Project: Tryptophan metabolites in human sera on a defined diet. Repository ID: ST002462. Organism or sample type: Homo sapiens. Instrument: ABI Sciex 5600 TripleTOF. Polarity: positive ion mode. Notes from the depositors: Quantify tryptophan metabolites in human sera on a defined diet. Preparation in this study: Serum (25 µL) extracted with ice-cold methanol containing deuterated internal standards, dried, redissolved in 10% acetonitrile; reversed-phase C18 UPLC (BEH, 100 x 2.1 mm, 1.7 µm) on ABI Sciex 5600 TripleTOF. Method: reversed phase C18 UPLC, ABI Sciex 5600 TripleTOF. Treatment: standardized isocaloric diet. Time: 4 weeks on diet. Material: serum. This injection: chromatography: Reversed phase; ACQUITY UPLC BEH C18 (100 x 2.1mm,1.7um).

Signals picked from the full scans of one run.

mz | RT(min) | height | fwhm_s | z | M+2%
261.160 | 6.40 | 1.3e2 | 25 | - | -
195.119 | 6.40 | 1.3e2 | 9 | - | -
351.349 | 6.40 | 1.3e2 | 46 | - | -
56.052 | 6.40 | 1.3e2 | 34 | - | -
135.057 | 6.40 | 1.3e2 | 32 | - | -
355.157 | 6.40 | 1.3e2 | 14 | - | -
413.318 | 6.40 | 1.1e2 | 18 | - | -
138.000 | 6.40 | 1.1e2 | 23 | - | -
86.066 | 6.40 | 1.0e2 | 30 | - | -
191.126 | 6.40 | 1.0e2 | 37 | - | -
85.002 | 6.40 | 9.5e1 | 34 | - | -
224.096 | 6.40 | 8.8e1 | 25 | - | -
132.975 | 6.40 | 8.8e1 | 48 | - | -
139.054 | 6.40 | 8.2e1 | 14 | - | -
270.313 | 6.40 | 8.0e1 | 14 | - | -
187.981 | 6.40 | 7.0e1 | 28 | - | -
183.098 | 6.40 | 6.8e1 | 41 | - | -
188.091 | 6.44 | 3.7e2 | 12 | - | -
182.981 | 6.44 | 2.6e2 | 12 | - | -
160.092 | 6.44 | 2.1e2 | 9 | - | -
243.153 | 6.44 | 2.0e2 | 21 | - | -
202.132 | 6.44 | 1.1e2 | 25 | - | -
235.125 | 6.44 | 9.9e1 | 48 | - | -
79.004 | 6.44 | 8.5e1 | 39 | - | -
179.126 | 6.48 | 3.3e2 | 9 | - | -
151.127 | 6.48 | 3.2e2 | 14 | - | -
133.115 | 6.48 | 3.1e2 | 18 | - | -
217.886 | 6.48 | 1.2e2 | 12 | - | -
161.113 | 6.48 | 1.0e2 | 41 | - | -
141.999 | 6.48 | 9.5e1 | 23 | - | -
128.082 | 6.48 | 9.5e1 | 18 | - | -
157.113 | 6.48 | 9.1e1 | 16 | - | -
171.015 | 6.56 | 5.6e2 | 11 | - | -
153.107 | 6.56 | 4.9e2 | 9 | - | -
172.014 | 6.56 | 1.2e2 | 16 | - | -
116.081 | 6.56 | 7.7e1 | 60 | - | -
285.166 | 6.59 | 4.3e2 | 16 | - | -
245.167 | 6.59 | 3.2e2 | 21 | - | -
131.964 | 6.59 | 7.5e1 | 87 | - | -
237.196 | 6.63 | 1.5e2 | 14 | - | -
